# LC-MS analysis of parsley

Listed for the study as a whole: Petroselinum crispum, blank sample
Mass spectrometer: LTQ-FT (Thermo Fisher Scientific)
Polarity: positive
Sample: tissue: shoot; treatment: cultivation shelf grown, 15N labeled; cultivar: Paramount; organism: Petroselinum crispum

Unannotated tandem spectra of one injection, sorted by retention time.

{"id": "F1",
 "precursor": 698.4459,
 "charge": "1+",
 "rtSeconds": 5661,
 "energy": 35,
 "peakList": [[501.424,100],[645.469,60],[681.633,24],[663.224,23],[502.468,17],[487.440,15],[680.685,12],[483.459,7],[488.460,6],[664.290,6]]}

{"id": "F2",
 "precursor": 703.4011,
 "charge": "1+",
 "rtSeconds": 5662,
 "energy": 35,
 "peakList": [[491.399,100],[453.298,27]]}

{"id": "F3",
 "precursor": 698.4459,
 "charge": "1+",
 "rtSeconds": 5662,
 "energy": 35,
 "peakList": [[501.481,100],[680.638,41],[663.414,37],[487.432,36],[645.518,29],[679.499,18],[335.219,12],[666.346,11],[649.381,8],[519.536,8]]}

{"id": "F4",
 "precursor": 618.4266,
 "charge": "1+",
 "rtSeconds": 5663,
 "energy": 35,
 "peakList": [[599.465,100],[600.409,50],[582.456,42],[431.485,24],[232.995,15],[221.053,13],[581.409,12],[365.367,11],[225.216,11],[559.507,10]]}

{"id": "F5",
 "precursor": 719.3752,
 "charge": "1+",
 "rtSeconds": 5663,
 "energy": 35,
 "peakList": [[507.387,100],[387.323,52],[469.402,50],[405.412,38],[700.506,30],[369.363,22],[701.595,18],[423.478,16],[491.562,12],[619.403,11]]}

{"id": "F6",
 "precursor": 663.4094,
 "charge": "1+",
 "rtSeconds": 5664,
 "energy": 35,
 "peakList": [[645.489,100],[501.420,76],[267.304,61],[607.329,57],[644.839,50],[471.370,49],[605.589,43],[603.078,43],[519.541,41],[233.207,41]]}

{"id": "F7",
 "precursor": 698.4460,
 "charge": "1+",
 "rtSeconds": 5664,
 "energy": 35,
 "peakList": [[501.395,100],[645.550,39],[663.260,13],[679.670,13],[487.264,8],[627.417,7],[483.547,7],[680.832,4],[311.257,4],[335.370,3]]}

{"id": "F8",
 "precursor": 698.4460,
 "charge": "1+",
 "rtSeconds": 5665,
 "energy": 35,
 "peakList": [[501.416,100],[645.427,64],[681.567,21],[680.631,16],[663.543,15],[483.463,8],[627.685,8],[389.336,8],[487.306,7],[502.497,6]]}

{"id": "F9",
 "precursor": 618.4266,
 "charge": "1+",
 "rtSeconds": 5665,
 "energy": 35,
 "peakList": [[599.491,100],[582.472,70],[600.427,62],[431.389,25],[221.196,24],[581.530,20],[225.062,17],[209.241,16],[365.243,14],[311.363,13]]}

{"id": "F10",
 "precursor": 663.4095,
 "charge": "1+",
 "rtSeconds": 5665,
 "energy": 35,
 "peakList": [[645.621,100],[603.429,59],[627.505,37],[607.276,37],[519.476,22],[529.538,19],[549.601,17],[491.331,17],[445.462,16],[493.142,16]]}

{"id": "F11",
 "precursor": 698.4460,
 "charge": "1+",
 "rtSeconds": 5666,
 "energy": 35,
 "peakList": [[501.436,100],[645.409,42],[663.297,17],[483.418,10],[679.849,7],[307.291,4],[680.705,4],[409.430,3],[609.350,3],[627.594,2]]}

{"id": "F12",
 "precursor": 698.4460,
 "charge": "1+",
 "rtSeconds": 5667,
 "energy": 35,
 "peakList": [[501.401,100],[645.399,43],[663.310,17],[680.836,17],[681.615,16],[646.518,10],[389.417,9],[502.513,9],[483.434,7],[307.146,7]]}

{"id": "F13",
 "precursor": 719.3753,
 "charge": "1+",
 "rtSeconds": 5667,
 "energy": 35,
 "peakList": [[507.342,100],[469.289,29],[369.367,28],[423.326,22],[700.676,20],[405.223,15],[351.352,15],[599.352,14],[689.733,9],[701.639,8]]}

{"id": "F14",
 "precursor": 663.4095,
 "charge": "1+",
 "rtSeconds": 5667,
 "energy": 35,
 "peakList": [[645.431,100],[501.373,42],[603.495,35],[605.561,31],[341.341,31],[635.404,30],[627.536,26],[587.476,26],[543.431,19],[365.336,17]]}

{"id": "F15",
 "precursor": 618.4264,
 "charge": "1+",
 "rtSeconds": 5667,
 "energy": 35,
 "peakList": [[599.547,100],[582.525,76],[600.547,63],[221.056,21],[431.329,17],[581.410,14],[414.437,13],[225.193,13],[233.139,13],[383.348,13]]}

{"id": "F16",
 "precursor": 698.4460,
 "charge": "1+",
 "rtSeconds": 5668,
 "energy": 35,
 "peakList": [[501.503,100],[645.513,42],[680.647,16],[663.344,12],[679.783,11],[391.376,6],[637.320,6],[627.428,5],[307.289,5],[499.533,5]]}

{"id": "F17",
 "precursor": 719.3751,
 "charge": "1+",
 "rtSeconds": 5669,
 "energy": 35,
 "peakList": [[507.272,100],[700.481,35],[469.263,35],[387.307,24],[701.653,23],[369.147,20],[487.451,17],[341.293,16],[405.479,12],[423.243,10]]}

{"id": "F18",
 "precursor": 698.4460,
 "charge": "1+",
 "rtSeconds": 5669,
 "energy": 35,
 "peakList": [[501.452,100],[645.459,45],[663.335,18],[483.437,8],[680.623,6],[681.573,5],[502.392,5],[639.579,5],[307.277,5],[662.634,4]]}

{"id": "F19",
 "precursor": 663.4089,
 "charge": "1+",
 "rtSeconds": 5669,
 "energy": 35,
 "peakList": [[645.459,100],[501.583,38],[551.431,28],[519.388,27],[607.427,26],[627.628,24],[411.268,20],[517.282,17],[603.249,17],[233.037,16]]}

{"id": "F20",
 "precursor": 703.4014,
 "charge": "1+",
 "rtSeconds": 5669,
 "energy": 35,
 "peakList": [[491.368,100],[453.325,29]]}

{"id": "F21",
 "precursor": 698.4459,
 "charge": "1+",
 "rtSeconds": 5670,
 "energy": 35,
 "peakList": [[501.452,100],[645.586,46],[483.429,8],[663.011,7],[307.354,6],[663.694,6],[644.970,5],[627.549,3],[519.391,3],[680.386,2]]}

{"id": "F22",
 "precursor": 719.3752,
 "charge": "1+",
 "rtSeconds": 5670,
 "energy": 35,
 "peakList": [[507.381,100],[405.387,33],[469.281,20],[387.323,18],[700.578,17],[584.363,12],[423.242,11],[701.609,10],[658.942,10],[519.452,8]]}

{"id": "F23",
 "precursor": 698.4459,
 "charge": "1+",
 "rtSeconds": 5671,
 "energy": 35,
 "peakList": [[501.437,100],[645.491,50],[663.116,13],[483.427,10],[681.457,7],[487.374,6],[629.518,4],[609.321,3],[307.203,3],[627.277,3]]}

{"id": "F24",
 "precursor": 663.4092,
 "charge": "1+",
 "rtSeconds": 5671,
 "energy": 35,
 "peakList": [[645.553,100],[501.525,54],[413.249,31],[519.487,31],[644.937,30],[627.741,19],[603.349,19],[605.596,18],[627.053,18],[341.268,17]]}

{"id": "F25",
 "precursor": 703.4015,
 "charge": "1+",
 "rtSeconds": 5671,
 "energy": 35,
 "peakList": [[491.368,100],[453.274,30]]}

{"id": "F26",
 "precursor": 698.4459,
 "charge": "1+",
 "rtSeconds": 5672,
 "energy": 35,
 "peakList": [[501.495,100],[645.486,54],[663.421,12],[483.421,10],[662.779,5],[679.482,4],[609.376,3],[307.307,3],[680.479,3],[627.553,3]]}

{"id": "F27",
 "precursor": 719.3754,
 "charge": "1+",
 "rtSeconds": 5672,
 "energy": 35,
 "peakList": [[507.280,100],[469.146,21],[700.443,18],[387.455,10],[405.241,8],[369.456,7],[352.413,6],[351.323,5],[547.577,5],[701.428,4]]}

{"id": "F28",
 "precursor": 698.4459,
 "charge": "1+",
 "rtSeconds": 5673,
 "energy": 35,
 "peakList": [[501.394,100],[645.450,45],[663.446,19],[681.684,10],[502.481,10],[307.308,7],[680.864,7],[569.209,6],[333.257,5],[409.373,5]]}

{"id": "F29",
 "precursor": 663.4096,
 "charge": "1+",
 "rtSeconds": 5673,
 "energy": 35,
 "peakList": [[645.487,100],[501.375,53],[603.248,46],[519.350,42],[627.528,34],[267.287,31],[491.464,24],[609.518,24],[587.862,23],[644.732,19]]}

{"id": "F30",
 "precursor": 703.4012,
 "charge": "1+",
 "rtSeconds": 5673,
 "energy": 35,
 "peakList": [[491.394,100],[453.399,29]]}

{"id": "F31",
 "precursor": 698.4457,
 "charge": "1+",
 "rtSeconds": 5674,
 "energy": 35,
 "peakList": [[501.462,100],[645.509,45],[663.457,12],[483.487,6],[307.311,3],[627.546,3],[662.644,2],[409.434,2],[519.470,2]]}

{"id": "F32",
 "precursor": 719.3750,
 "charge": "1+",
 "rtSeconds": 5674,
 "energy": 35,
 "peakList": [[507.240,100],[700.863,40],[469.447,29],[387.332,17],[701.512,13],[405.002,12],[327.360,10],[537.457,9],[423.495,8],[670.704,8]]}

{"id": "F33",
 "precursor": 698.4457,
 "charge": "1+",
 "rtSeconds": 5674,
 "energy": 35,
 "peakList": [[501.436,100],[645.395,53],[663.348,13],[502.512,10],[483.545,5],[409.384,4],[662.533,4],[680.509,4],[646.555,4],[681.499,4]]}

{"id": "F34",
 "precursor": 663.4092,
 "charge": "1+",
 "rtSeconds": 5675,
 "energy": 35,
 "peakList": [[645.462,100],[501.501,67],[603.445,38],[609.604,33],[519.660,32],[267.117,32],[491.368,30],[627.574,26],[644.371,22],[607.539,21]]}

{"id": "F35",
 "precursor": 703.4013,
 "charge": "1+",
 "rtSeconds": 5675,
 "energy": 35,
 "peakList": [[491.367,100],[453.288,26]]}

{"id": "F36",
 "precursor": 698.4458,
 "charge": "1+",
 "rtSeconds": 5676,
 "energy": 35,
 "peakList": [[501.490,100],[645.464,47],[663.287,13],[483.502,6],[307.337,4],[609.492,4],[627.609,3],[409.301,2],[519.420,2]]}

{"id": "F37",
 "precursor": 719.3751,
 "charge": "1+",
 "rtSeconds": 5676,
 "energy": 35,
 "peakList": [[507.291,100],[700.529,36],[469.306,31],[631.498,11],[660.621,9],[659.207,8],[406.325,7],[683.571,7],[521.493,7],[505.420,6]]}

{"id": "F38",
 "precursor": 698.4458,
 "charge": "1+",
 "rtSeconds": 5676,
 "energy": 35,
 "peakList": [[501.418,100],[645.464,53],[663.413,18],[502.369,10],[483.418,7],[640.057,3],[609.392,3],[519.344,3],[646.313,3],[680.707,3]]}

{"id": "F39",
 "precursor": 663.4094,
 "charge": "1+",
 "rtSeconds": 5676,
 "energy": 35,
 "peakList": [[645.679,100],[627.535,39],[309.354,34],[501.406,33],[644.917,31],[603.533,29],[607.410,24],[267.023,24],[491.462,22],[635.095,21]]}

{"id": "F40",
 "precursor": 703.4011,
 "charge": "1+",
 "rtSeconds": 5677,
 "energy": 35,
 "peakList": [[491.386,100],[453.286,31]]}

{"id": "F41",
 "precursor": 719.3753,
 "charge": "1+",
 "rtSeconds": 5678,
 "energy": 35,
 "peakList": [[507.282,100],[700.961,25],[469.301,22],[387.386,20],[557.518,13],[405.223,10],[563.443,9],[665.754,8],[391.369,7],[369.253,7]]}

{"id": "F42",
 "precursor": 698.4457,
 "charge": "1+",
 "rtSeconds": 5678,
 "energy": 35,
 "peakList": [[501.403,100],[645.564,60],[681.575,28],[663.487,24],[502.472,19],[646.546,19],[519.563,8],[481.436,8],[653.810,8],[627.644,7]]}

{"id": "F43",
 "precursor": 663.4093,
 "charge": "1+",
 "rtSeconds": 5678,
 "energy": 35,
 "peakList": [[645.401,100],[609.536,27],[501.402,22],[267.236,15],[491.282,13],[519.522,13],[237.291,13],[627.734,13],[483.425,12],[489.422,12]]}

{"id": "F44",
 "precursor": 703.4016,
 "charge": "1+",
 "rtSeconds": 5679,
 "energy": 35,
 "peakList": [[491.383,100],[453.270,26]]}

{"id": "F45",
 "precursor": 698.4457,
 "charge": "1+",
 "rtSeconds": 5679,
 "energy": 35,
 "peakList": [[501.504,100],[645.547,47],[663.328,12],[483.500,8],[627.564,4],[609.492,4],[307.309,3],[662.675,3],[409.487,3],[679.411,3]]}

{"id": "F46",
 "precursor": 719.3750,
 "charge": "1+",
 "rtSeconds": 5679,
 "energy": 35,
 "peakList": [[507.305,100],[469.373,44],[700.850,25],[701.508,13],[672.588,12],[659.942,10],[557.303,9],[451.509,8],[661.406,8],[691.250,8]]}

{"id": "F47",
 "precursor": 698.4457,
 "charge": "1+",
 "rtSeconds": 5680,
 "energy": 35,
 "peakList": [[501.433,100],[645.432,51],[663.475,12],[483.529,5],[609.687,4],[681.048,3],[682.157,3],[502.554,3],[349.279,3],[409.468,3]]}

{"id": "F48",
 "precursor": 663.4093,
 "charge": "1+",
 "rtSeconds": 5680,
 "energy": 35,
 "peakList": [[645.445,100],[501.478,45],[519.574,42],[267.050,41],[627.598,40],[609.620,38],[285.353,28],[307.243,26],[644.616,25],[603.099,24]]}

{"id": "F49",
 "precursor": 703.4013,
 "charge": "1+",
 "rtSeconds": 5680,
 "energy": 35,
 "peakList": [[491.372,100],[453.365,26]]}

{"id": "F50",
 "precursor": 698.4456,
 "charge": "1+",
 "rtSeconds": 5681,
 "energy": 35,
 "peakList": [[501.460,100],[645.410,47],[663.464,11],[483.519,7],[307.212,3],[627.353,3],[409.440,3],[519.527,2]]}

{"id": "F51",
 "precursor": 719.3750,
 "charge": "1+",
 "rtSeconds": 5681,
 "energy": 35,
 "peakList": [[507.358,100],[469.283,16],[700.620,12],[701.876,11],[531.410,11],[659.850,9],[479.409,8],[387.205,8],[645.512,8],[619.734,8]]}

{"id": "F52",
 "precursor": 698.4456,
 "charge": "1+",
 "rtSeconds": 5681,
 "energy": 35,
 "peakList": [[501.419,100],[645.446,40],[502.455,17],[483.522,13],[646.569,12],[662.765,8],[663.481,8],[681.560,6],[307.099,5],[680.744,5]]}

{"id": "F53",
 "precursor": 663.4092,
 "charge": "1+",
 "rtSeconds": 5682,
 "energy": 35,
 "peakList": [[645.632,100],[617.363,36],[603.977,35],[607.540,29],[627.646,27],[644.589,23],[379.332,23],[559.658,22],[413.180,21],[501.264,17]]}

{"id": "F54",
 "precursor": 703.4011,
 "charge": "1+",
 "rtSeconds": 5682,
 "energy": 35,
 "peakList": [[491.392,100],[453.276,27]]}

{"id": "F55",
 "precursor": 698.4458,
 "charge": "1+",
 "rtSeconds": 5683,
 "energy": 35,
 "peakList": [[501.421,100],[645.448,49],[663.398,15],[483.488,7],[627.618,4],[409.463,3]]}

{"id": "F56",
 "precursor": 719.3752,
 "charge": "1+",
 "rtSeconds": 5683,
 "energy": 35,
 "peakList": [[507.232,100],[469.238,39],[619.136,20],[540.033,15],[701.453,13],[700.645,13],[543.830,11],[405.052,10],[661.654,9],[690.674,7]]}

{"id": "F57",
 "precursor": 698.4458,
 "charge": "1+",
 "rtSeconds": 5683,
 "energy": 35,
 "peakList": [[501.443,100],[645.492,65],[681.360,23],[483.516,19],[663.567,18],[502.403,16],[680.341,14],[387.395,10],[587.379,9],[477.423,7]]}

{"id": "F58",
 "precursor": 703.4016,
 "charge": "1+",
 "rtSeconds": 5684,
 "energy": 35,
 "peakList": [[491.373,100],[453.276,27]]}

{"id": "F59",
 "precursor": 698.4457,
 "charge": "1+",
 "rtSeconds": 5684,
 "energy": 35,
 "peakList": [[501.488,100],[645.533,51],[663.479,10],[483.374,6],[680.597,5],[627.556,4],[519.373,3],[662.633,3],[307.304,3],[679.559,3]]}

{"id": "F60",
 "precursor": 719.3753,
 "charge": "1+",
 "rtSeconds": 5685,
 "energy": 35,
 "peakList": [[507.393,100],[469.328,35],[700.995,15],[674.432,10],[547.433,7],[444.503,6],[361.198,6],[325.163,6],[632.030,5],[596.407,5]]}

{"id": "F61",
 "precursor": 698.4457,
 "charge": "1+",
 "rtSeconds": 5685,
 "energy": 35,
 "peakList": [[501.478,100],[645.512,74],[483.468,23],[663.498,19],[680.432,16],[681.572,15],[395.465,9],[613.471,9],[484.449,8],[413.336,8]]}

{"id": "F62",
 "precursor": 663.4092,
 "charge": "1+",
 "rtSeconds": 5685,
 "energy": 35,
 "peakList": [[645.427,100],[501.426,43],[519.504,39],[627.476,21],[267.235,14],[411.356,14],[307.230,13],[607.502,11],[603.316,11],[615.365,9]]}

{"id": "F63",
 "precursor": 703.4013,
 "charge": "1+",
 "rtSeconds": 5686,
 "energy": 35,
 "peakList": [[491.385,100],[453.341,27]]}

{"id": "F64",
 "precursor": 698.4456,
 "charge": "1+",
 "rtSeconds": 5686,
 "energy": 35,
 "peakList": [[501.441,100],[645.450,46],[663.345,13],[483.439,7],[627.503,4],[307.284,3],[409.424,3],[609.513,2]]}

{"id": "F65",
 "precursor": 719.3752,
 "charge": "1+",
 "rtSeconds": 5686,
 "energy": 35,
 "peakList": [[507.350,100],[469.351,36],[562.507,9],[503.231,8],[700.808,8],[654.934,6],[563.663,6],[293.052,6],[491.707,6],[351.269,5]]}

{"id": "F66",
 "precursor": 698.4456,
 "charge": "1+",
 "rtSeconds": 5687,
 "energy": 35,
 "peakList": [[501.458,100],[645.450,52],[663.383,15],[483.517,7],[502.447,5],[627.373,5],[681.836,3],[646.538,3],[307.277,3],[519.625,3]]}

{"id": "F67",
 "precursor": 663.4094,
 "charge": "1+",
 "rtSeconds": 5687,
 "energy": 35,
 "peakList": [[645.630,100],[501.516,82],[645.017,65],[607.404,54],[267.208,52],[627.555,47],[605.469,33],[617.631,27],[309.278,27],[602.676,25]]}

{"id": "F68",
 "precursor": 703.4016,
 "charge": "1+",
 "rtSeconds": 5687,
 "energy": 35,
 "peakList": [[491.369,100],[453.338,27]]}

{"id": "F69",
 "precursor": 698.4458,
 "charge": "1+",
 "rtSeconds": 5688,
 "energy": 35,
 "peakList": [[501.431,100],[645.439,46],[663.405,13],[483.466,8],[662.585,4],[627.472,4],[307.219,4],[409.393,3],[519.509,2]]}

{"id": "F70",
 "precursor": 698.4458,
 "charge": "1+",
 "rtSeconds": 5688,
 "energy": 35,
 "peakList": [[501.453,100],[645.531,48],[663.494,15],[680.681,11],[483.389,8],[662.860,7],[681.838,6],[487.224,5],[609.581,4],[307.139,4]]}

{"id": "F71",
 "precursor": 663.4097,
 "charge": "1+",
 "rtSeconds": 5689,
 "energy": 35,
 "peakList": [[645.404,100],[519.474,30],[491.342,29],[627.412,27],[607.381,26],[490.391,23],[501.547,19],[397.218,18],[646.419,18],[257.282,17]]}

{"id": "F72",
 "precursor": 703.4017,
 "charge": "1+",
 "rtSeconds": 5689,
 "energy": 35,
 "peakList": [[491.367,100],[453.347,27]]}

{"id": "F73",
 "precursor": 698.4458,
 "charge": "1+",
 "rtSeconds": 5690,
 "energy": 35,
 "peakList": [[501.446,100],[645.479,44],[663.340,16],[483.498,7],[307.371,5],[519.355,3],[413.352,2],[680.680,2]]}

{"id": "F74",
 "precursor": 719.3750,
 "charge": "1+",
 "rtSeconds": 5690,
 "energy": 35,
 "peakList": [[507.351,100],[469.255,35],[701.388,18],[700.540,16],[584.619,15],[405.775,10],[647.472,9],[487.477,7],[682.726,6],[582.239,6]]}

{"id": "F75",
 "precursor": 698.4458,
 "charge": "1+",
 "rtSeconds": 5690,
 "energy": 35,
 "peakList": [[501.499,100],[645.394,43],[663.483,16],[680.608,7],[483.329,6],[681.532,6],[627.536,5],[502.500,5],[646.449,5],[409.411,4]]}

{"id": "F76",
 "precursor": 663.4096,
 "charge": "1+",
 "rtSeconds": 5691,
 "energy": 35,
 "peakList": [[645.572,100],[267.235,62],[644.934,51],[501.422,42],[617.376,39],[605.539,35],[341.330,34],[519.417,32],[603.213,30],[549.723,25]]}

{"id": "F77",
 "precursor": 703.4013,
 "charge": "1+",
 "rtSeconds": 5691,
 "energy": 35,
 "peakList": [[491.354,100],[453.280,28]]}

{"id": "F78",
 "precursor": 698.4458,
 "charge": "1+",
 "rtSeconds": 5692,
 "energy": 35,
 "peakList": [[501.414,100],[645.439,61],[663.428,13],[483.431,7],[662.792,5],[627.445,4],[409.413,4],[269.332,3],[609.578,2]]}

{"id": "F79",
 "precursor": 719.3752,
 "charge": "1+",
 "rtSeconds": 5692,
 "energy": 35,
 "peakList": [[507.294,100],[469.372,29],[700.518,20],[657.218,12],[661.270,12],[672.470,9],[702.943,7],[251.234,7],[437.468,7],[487.333,7]]}

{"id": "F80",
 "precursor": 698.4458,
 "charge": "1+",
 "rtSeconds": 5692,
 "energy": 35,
 "peakList": [[501.486,100],[645.372,55],[663.252,16],[502.534,6],[483.451,5],[681.477,5],[307.265,5],[641.616,4],[680.632,4],[627.526,3]]}

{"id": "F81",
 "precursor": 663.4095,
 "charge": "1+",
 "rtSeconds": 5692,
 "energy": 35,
 "peakList": [[645.529,100],[607.218,45],[501.609,29],[627.602,24],[617.270,23],[605.620,21],[267.172,20],[491.495,14],[551.541,13],[519.520,12]]}

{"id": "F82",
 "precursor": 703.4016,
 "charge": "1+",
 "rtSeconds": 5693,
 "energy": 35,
 "peakList": [[491.363,100],[453.314,25]]}

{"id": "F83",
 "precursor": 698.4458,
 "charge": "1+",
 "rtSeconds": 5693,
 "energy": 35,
 "peakList": [[501.525,100],[645.539,50],[663.490,8],[483.452,7],[679.604,4],[609.598,4],[427.498,4],[311.272,4],[413.425,3],[447.418,3]]}

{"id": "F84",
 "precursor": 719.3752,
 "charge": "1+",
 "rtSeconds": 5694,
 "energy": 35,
 "peakList": [[507.361,100],[469.277,31],[701.480,9],[643.377,9],[605.318,7],[573.344,7],[377.346,6],[407.327,5],[470.455,5],[525.475,5]]}

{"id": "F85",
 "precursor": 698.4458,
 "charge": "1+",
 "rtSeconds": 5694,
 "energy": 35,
 "peakList": [[501.430,100],[645.530,55],[663.498,14],[681.570,11],[502.564,8],[646.521,8],[680.550,7],[483.409,5],[609.407,4],[572.347,4]]}

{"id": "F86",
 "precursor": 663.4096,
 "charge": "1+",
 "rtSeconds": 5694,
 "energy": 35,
 "peakList": [[645.489,100],[501.567,37],[627.537,26],[309.324,22],[413.202,17],[269.214,14],[617.042,13],[415.342,13],[519.201,12],[307.089,11]]}

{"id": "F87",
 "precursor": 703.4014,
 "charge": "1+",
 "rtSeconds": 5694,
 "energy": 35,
 "peakList": [[491.367,100],[453.294,28]]}

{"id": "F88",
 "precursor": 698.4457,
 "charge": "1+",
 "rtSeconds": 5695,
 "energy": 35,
 "peakList": [[501.440,100],[645.568,43],[663.476,8],[483.394,7],[307.315,5],[627.605,5],[409.401,4],[662.737,3],[680.494,3],[519.464,2]]}

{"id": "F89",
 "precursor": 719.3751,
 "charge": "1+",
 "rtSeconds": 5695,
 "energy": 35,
 "peakList": [[507.255,100],[469.309,24],[701.561,15],[700.506,10],[369.279,9],[497.519,9],[593.854,8],[475.338,7],[645.530,6],[520.550,5]]}

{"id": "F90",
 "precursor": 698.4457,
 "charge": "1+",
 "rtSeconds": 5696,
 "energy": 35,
 "peakList": [[501.394,100],[645.483,36],[663.321,15],[681.611,14],[333.410,10],[502.237,8],[587.398,7],[680.520,6],[641.570,5],[483.698,4]]}

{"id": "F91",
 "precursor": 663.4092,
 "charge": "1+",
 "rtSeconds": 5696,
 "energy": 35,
 "peakList": [[645.575,100],[603.398,66],[617.101,62],[627.512,56],[519.482,55],[609.510,42],[644.743,38],[501.322,37],[269.291,31],[551.234,28]]}

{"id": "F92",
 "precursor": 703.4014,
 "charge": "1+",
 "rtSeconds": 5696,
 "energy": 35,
 "peakList": [[491.359,100],[453.261,27]]}

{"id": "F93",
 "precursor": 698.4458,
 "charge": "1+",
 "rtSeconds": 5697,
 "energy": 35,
 "peakList": [[501.479,100],[645.355,47],[663.375,15],[483.526,9],[627.679,4],[609.524,3],[519.389,2],[409.307,2]]}

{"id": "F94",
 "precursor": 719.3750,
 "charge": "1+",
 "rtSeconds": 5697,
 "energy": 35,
 "peakList": [[507.343,100],[469.287,24],[701.913,17],[661.556,13],[701.091,10],[465.522,10],[495.094,9],[613.656,8],[665.498,8],[700.304,8]]}

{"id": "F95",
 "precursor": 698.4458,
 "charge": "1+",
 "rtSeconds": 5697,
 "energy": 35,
 "peakList": [[501.487,100],[645.559,59],[483.435,13],[680.833,12],[663.768,12],[663.101,11],[502.527,11],[519.468,7],[681.859,6],[646.541,6]]}

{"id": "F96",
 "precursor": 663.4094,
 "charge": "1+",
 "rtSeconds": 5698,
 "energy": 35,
 "peakList": [[645.583,100],[603.447,39],[644.625,37],[501.529,31],[616.946,27],[519.302,27],[307.161,22],[341.118,19],[609.666,15],[385.187,15]]}

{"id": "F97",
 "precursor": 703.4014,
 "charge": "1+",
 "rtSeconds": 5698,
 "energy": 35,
 "peakList": [[491.330,100],[453.274,27]]}

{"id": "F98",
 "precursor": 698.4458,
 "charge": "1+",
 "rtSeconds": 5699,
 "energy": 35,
 "peakList": [[501.480,100],[645.535,55],[663.390,13],[483.504,6],[662.725,6],[679.627,5],[627.405,3],[409.325,2],[267.164,2],[609.351,2]]}

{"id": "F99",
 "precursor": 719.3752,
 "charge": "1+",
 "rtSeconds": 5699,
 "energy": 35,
 "peakList": [[507.156,100],[701.436,47],[469.414,41],[626.673,18],[543.333,10],[659.982,7],[570.288,7],[601.467,6],[307.233,6],[607.570,6]]}

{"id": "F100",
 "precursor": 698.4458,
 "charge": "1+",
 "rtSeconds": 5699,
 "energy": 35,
 "peakList": [[501.499,100],[645.491,66],[663.355,22],[681.489,12],[646.407,8],[627.496,7],[680.704,7],[483.678,5],[666.601,4],[389.421,4]]}

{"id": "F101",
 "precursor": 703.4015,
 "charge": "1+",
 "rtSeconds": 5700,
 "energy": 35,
 "peakList": [[491.333,100],[453.385,30]]}

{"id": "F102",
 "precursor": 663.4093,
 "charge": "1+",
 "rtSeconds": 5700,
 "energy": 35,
 "peakList": [[645.488,100],[501.465,37],[519.408,37],[617.388,35],[267.166,30],[463.483,22],[517.307,22],[607.470,21],[561.493,19],[309.371,19]]}

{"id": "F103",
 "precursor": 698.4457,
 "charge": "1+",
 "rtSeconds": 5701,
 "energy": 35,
 "peakList": [[501.538,100],[645.599,42],[663.428,12],[483.508,7],[644.978,5],[679.539,4],[627.429,4],[307.292,4],[519.373,3],[680.511,2]]}

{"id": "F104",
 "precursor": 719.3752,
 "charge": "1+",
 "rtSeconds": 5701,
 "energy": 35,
 "peakList": [[507.359,100],[700.815,29],[469.318,22],[701.646,21],[626.526,12],[589.607,12],[682.506,9],[532.602,8],[273.184,6],[599.593,6]]}

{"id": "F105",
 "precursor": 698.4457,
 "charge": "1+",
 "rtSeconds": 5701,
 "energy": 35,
 "peakList": [[501.409,100],[645.426,82],[483.484,13],[681.538,11],[573.254,11],[587.423,10],[680.689,10],[663.081,9],[502.421,7],[663.712,7]]}

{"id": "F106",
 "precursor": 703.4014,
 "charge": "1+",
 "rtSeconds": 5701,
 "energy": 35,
 "peakList": [[491.336,100],[453.326,27]]}

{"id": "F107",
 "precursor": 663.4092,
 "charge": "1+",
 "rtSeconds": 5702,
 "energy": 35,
 "peakList": [[645.497,100],[501.437,90],[571.617,60],[644.822,54],[267.286,48],[607.344,47],[618.419,45],[605.637,45],[627.433,43],[519.299,42]]}

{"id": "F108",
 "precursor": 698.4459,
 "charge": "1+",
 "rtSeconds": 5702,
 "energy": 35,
 "peakList": [[501.400,100],[645.454,37],[663.273,11],[679.722,5],[307.282,4],[483.033,3],[627.530,3],[680.629,3],[519.326,3]]}

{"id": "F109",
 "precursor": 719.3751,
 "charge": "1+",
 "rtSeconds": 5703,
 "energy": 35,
 "peakList": [[507.327,100],[469.138,22],[701.400,20],[407.422,18],[363.316,11],[434.662,10],[350.392,10],[626.238,10],[694.288,9],[465.054,9]]}

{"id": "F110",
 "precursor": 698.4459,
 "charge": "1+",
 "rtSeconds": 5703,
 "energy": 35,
 "peakList": [[501.425,100],[645.504,43],[663.346,17],[680.653,17],[587.678,11],[502.562,9],[681.683,9],[483.456,7],[653.524,6],[519.682,6]]}

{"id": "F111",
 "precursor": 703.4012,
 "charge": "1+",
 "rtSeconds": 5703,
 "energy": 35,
 "peakList": [[491.383,100],[453.335,27]]}

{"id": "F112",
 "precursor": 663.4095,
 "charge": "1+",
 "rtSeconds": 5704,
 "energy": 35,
 "peakList": [[645.601,100],[627.542,63],[607.337,55],[605.705,54],[550.996,52],[644.798,49],[617.601,49],[427.135,36],[616.979,34],[267.207,30]]}

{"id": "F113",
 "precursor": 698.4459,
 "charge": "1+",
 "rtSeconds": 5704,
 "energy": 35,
 "peakList": [[501.562,100],[645.387,49],[663.202,14],[500.950,6],[409.502,4],[307.318,3],[609.547,3],[679.512,3],[627.377,3],[519.416,2]]}

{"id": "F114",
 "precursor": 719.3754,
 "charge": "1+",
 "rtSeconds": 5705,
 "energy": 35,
 "peakList": [[507.329,100],[700.878,45],[701.688,26],[672.736,20],[469.459,16],[691.514,11],[468.807,10],[552.602,8],[406.482,7],[660.958,7]]}

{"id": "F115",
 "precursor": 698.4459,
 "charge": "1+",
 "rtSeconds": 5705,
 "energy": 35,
 "peakList": [[501.409,100],[587.540,39],[681.826,38],[681.139,36],[645.487,33],[502.502,25],[573.614,19],[389.232,13],[639.431,13],[663.337,12]]}

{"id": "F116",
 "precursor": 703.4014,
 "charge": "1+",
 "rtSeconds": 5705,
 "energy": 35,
 "peakList": [[491.381,100],[453.277,24]]}

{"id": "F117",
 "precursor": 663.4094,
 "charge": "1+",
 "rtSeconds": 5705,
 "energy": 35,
 "peakList": [[645.586,100],[644.614,51],[617.270,46],[607.566,41],[491.530,39],[501.509,38],[627.625,31],[599.344,26],[307.208,26],[309.379,26]]}

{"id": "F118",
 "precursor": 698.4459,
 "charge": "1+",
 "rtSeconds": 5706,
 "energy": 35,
 "peakList": [[501.517,100],[645.460,59],[680.661,18],[679.571,17],[388.804,11],[663.320,10],[519.391,9],[653.476,8],[307.356,7],[387.278,7]]}
